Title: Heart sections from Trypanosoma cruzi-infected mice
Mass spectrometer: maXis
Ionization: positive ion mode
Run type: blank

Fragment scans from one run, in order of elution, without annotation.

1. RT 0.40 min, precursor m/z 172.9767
84.9599   100 | 86.0673   13 | 93.0701   14 | 104.9634   16 | 105.9347   19 | 113.9675   11 | 120.9540   23 | 126.9981   12 | 128.9498   26 | 130.9412   17 | 136.9539   13 | 147.0148   12 | 159.0725   13 | 171.0216   14

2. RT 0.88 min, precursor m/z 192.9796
84.9581   36 | 88.9723   16 | 90.9455   18 | 100.9695   24 | 100.9929   13 | 107.0503   21 | 108.9556   15 | 116.9633   100 | 118.9452   38 | 123.9626   20 | 130.0142   13 | 133.9615   19 | 164.9827   45 | 192.9822   18

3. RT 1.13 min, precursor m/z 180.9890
74.9539   10 | 79.0359   11 | 95.9766   10 | 97.9681   100 | 99.0459   11 | 113.9630   42 | 115.9761   10 | 118.9418   11 | 123.0571   36 | 130.9805   13 | 131.9739   23 | 135.9429   12 | 141.9606   32 | 143.9354   11

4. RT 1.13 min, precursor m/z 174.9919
84.9594   100 | 85.0678   14 | 86.0040   12 | 102.9708   22 | 104.9760   12 | 110.9759   13 | 115.0560   12 | 116.9844   12 | 118.9952   13 | 125.0191   13 | 130.0666   13 | 130.9977   19 | 131.0695   13 | 149.0089   12

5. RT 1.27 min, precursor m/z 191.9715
74.9540   56 | 83.0676   23 | 84.9606   27 | 88.9667   29 | 90.9478   100 | 98.9875   25 | 100.9447   22 | 100.9658   70 | 102.9468   42 | 116.9630   57 | 118.9454   83 | 136.9524   32 | 164.9845   90 | 186.9384   24

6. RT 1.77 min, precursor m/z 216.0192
84.9602   100 | 88.9524   9 | 91.0542   10 | 100.9922   11 | 109.0539   13 | 131.0036   8 | 133.9272   11 | 136.9559   12 | 146.9946   9 | 151.0752   9 | 155.9967   10 | 183.0176   10 | 188.9310   16 | 193.0018   10

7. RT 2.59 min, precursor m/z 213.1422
79.0213   10 | 80.9449   12 | 95.0067   16 | 111.0338   33 | 113.0161   32 | 115.9893   14 | 127.0106   11 | 129.0482   100 | 131.0250   11 | 133.9261   11 | 145.0343   10 | 177.0812   11 | 195.1276   23 | 197.1133   11

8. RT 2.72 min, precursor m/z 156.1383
74.9378   16 | 84.0557   14 | 90.9466   100 | 92.9509   13 | 98.0465   14 | 100.9434   29 | 113.9633   22 | 115.9656   16 | 126.9725   14 | 131.9734   16 | 132.9510   13 | 137.9999   13 | 149.9849   17 | 153.0035   15

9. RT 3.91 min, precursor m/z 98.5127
75.0022   24 | 87.0054   45 | 87.0292   15 | 90.9476   36 | 93.9561   16 | 95.0098   16 | 96.0080   100 | 97.0107   19

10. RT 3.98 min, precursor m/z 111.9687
74.9372   9 | 78.9988   8 | 83.9964   7 | 87.9687   7 | 88.0043   8 | 88.9522   28 | 90.9482   100 | 97.0098   30 | 98.0082   31 | 98.9506   15 | 100.9436   14 | 104.9583   7 | 106.0150   42 | 108.9587   23

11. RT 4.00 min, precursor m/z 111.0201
77.9993   10 | 82.9984   7 | 87.0042   80 | 88.0043   35 | 89.0024   9 | 90.9489   19 | 96.0105   100 | 97.0095   34 | 97.0336   9 | 98.0058   14 | 99.9482   33 | 106.0137   26 | 107.0120   11 | 108.9569   9

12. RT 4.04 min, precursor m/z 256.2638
81.0715   62 | 83.0501   84 | 105.0713   100 | 108.9570   60 | 132.0919   58 | 153.9783   67 | 159.9691   69 | 162.9888   60 | 166.0039   56 | 170.0107   82 | 191.9940   76 | 204.9597   93 | 223.9572   60 | 231.9052   69

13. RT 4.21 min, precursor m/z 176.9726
89.9384   11 | 89.9664   12 | 91.0554   100 | 101.9380   14 | 102.9696   11 | 108.9643   14 | 117.0571   14 | 119.0474   14 | 120.0568   23 | 121.9514   15 | 126.9688   11 | 130.9386   5 | 135.9372   14 | 147.0817   14

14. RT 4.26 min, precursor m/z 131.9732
86.0042   13 | 86.0981   31 | 89.9501   9 | 90.9489   38 | 91.9648   8 | 92.0102   9 | 98.0008   12 | 100.9408   11 | 103.9556   10 | 108.9465   11 | 112.9502   10 | 115.9597   11 | 121.9664   100 | 126.9732   11

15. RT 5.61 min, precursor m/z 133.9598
77.0382   9 | 92.9345   6 | 108.9485   13 | 122.9661   9 | 123.9633   100 | 133.9601   58

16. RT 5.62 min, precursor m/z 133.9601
80.9402   4 | 92.9298   10 | 105.0441   17 | 111.0486   13 | 119.0409   14 | 123.9650   100 | 124.1610   11 | 133.9617   69

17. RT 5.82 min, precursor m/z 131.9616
80.9411   6 | 86.0966   35 | 90.0559   2 | 90.9342   2 | 92.9337   2 | 97.0091   4 | 98.9501   9 | 100.9474   2 | 103.9539   5 | 118.9454   2 | 121.9657   100 | 122.9688   4 | 123.9637   16 | 131.9623   17

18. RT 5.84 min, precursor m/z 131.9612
80.9387   4 | 86.0963   14 | 87.0982   2 | 90.0549   2 | 90.9361   3 | 98.9495   14 | 103.9570   2 | 118.9628   2 | 121.9655   100 | 122.9644   2 | 123.9633   8 | 131.9606   16

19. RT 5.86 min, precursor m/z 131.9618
80.9407   2 | 86.0727   2 | 86.0964   29 | 87.0992   2 | 98.9500   5 | 100.9478   3 | 115.0447   3 | 118.9418   3 | 121.9658   100 | 121.9926   3 | 122.9760   3 | 123.9653   13 | 131.9633   31

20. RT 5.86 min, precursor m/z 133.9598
74.9386   7 | 81.0509   6 | 87.0996   10 | 119.0366   19 | 122.9619   7 | 123.9644   100 | 133.9603   15

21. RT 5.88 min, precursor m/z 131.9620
80.9258   2 | 80.9417   4 | 82.9400   5 | 86.0952   14 | 98.0093   4 | 98.9547   4 | 112.0359   3 | 118.0226   3 | 121.9662   100 | 122.9749   4 | 123.9648   21 | 124.0823   2 | 126.9713   3 | 131.9621   21

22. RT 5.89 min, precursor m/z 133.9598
100.9470   4 | 110.9445   6 | 122.9699   6 | 123.9639   100 | 125.0712   8 | 133.9614   27

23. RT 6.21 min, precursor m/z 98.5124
74.9363   5 | 74.9969   15 | 77.9981   10 | 79.0009   5 | 87.0053   100 | 88.0041   8 | 89.9468   4 | 90.9475   38 | 92.9490   6 | 94.0012   8 | 96.0084   65 | 97.0098   49

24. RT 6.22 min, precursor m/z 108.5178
74.9986   18 | 86.0060   13 | 87.0057   100 | 88.9536   9 | 95.0100   11 | 95.9846   11 | 96.0091   80 | 97.0088   38 | 99.9484   5 | 105.9796   17 | 106.0122   12

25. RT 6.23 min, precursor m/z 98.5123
86.9754   7 | 87.0032   100 | 88.0037   12 | 88.9490   4 | 90.9466   20 | 92.9476   10 | 96.0102   34 | 96.0728   3 | 96.1152   3 | 97.0086   35

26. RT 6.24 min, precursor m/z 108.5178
75.9981   9 | 77.0006   8 | 77.9998   27 | 85.9457   6 | 86.0051   15 | 87.0046   100 | 87.9534   7 | 88.0033   8 | 90.9482   13 | 95.0108   17 | 96.0098   29 | 97.0073   16 | 97.9541   5 | 99.9485   41

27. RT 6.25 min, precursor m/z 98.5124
74.9995   10 | 77.9993   15 | 78.9683   6 | 78.9985   7 | 82.9988   5 | 86.0094   8 | 87.0046   100 | 88.0028   8 | 88.9990   5 | 89.9647   9 | 90.9464   16 | 95.0118   8 | 96.0106   37 | 97.0102   28

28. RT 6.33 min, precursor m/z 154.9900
84.9398   11 | 85.9441   29 | 90.9483   100 | 99.9345   11 | 100.9436   25 | 102.9465   15 | 108.9559   17 | 109.1021   11 | 113.9666   14 | 117.9799   10 | 125.0400   11 | 128.9398   11 | 130.9512   13 | 131.9757   26

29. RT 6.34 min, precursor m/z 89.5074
74.9975   6 | 77.9980   7 | 82.9980   7 | 86.0065   7 | 86.8890   5 | 86.9362   6 | 87.0048   100

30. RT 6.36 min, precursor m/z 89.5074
76.1028   2 | 85.1114   3 | 86.0050   6 | 87.0052   100 | 87.0853   5
